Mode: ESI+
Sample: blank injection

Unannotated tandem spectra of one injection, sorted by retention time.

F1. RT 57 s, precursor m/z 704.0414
m/z height
665.112 6
659.970 6
645.023 10
644.014 100
627.014 10
622.033 11
620.905 9
602.016 7
551.642 6
519.846 8
510.008 7
505.458 8
493.924 10
490.653 10
452.008 9
450.929 7
442.913 6
430.013 14
428.919 9
421.916 7
408.923 7
390.078 9
357.056 8
275.026 11
241.043 6
224.097 9
86.914 6

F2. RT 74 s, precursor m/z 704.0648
m/z height
646.018 13
645.019 22
644.962 5
644.009 100
623.971 7
602.033 12
593.848 5
589.025 7
584.057 6
582.024 8
511.077 5
500.821 5
491.940 6
476.982 6
472.826 10
459.048 5
443.981 6
414.991 6
412.980 5
394.109 7
364.998 12
336.978 8
322.880 7
313.044 10
275.962 7
267.021 8
83.015 10

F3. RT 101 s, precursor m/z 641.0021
m/z height
625.156 50
623.021 53
622.026 88
562.018 53
512.226 53
511.365 56
503.878 100
453.943 78
452.096 69
419.361 88
403.170 66
392.051 75
368.990 66
330.121 69
326.918 66
291.009 94
234.887 50
221.985 69
197.075 75

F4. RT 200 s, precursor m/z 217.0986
m/z height
198.977 48
193.950 61
193.011 64
192.967 48
190.069 94
187.040 55
181.119 76
180.046 73
169.064 82
165.003 76
163.968 64
162.048 100
157.099 76
153.020 61
149.011 88
146.994 67
100.984 67

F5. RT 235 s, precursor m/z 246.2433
m/z height
246.244 100
229.140 9
228.236 12
197.012 5
180.174 13
167.024 6
153.054 7

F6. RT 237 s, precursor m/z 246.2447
m/z height
246.243 100
239.929 4
235.096 11
228.229 7
212.134 7
200.941 5
164.973 5
157.047 5

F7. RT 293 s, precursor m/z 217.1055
m/z height
217.106 100
213.056 9
211.013 7
207.055 6
195.846 6
192.994 7
183.017 7
167.030 11
165.003 8
162.113 10
161.092 5
152.945 7
151.050 11
149.014 6
140.998 10
112.991 8

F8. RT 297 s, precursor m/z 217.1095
m/z height
215.110 43
203.103 81
195.019 59
192.996 54
191.025 57
183.091 70
175.067 59
174.994 100
157.089 57
119.010 59

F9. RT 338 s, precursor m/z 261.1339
m/z height
261.131 100
259.117 8
233.099 5
209.023 7
201.028 7
197.119 7
183.957 8
183.014 11
178.113 12
159.079 5
152.077 8
128.984 6
82.942 7

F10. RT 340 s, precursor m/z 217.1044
m/z height
217.101 100
204.002 8
194.041 6
179.003 7
171.947 7
169.950 7
157.059 9
155.063 9
148.979 8
145.023 13

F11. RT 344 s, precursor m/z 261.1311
m/z height
261.133 100
256.994 7
254.088 10
225.115 9
220.965 7
219.017 10
216.027 10
207.143 8
198.941 6
197.045 11
168.977 11
167.068 9
153.005 11
149.026 7
131.044 9
116.924 7
113.964 8

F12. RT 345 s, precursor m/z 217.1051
m/z height
217.105 100
211.019 7
205.046 8
195.018 5
171.030 10
170.994 9
129.982 7
101.027 8
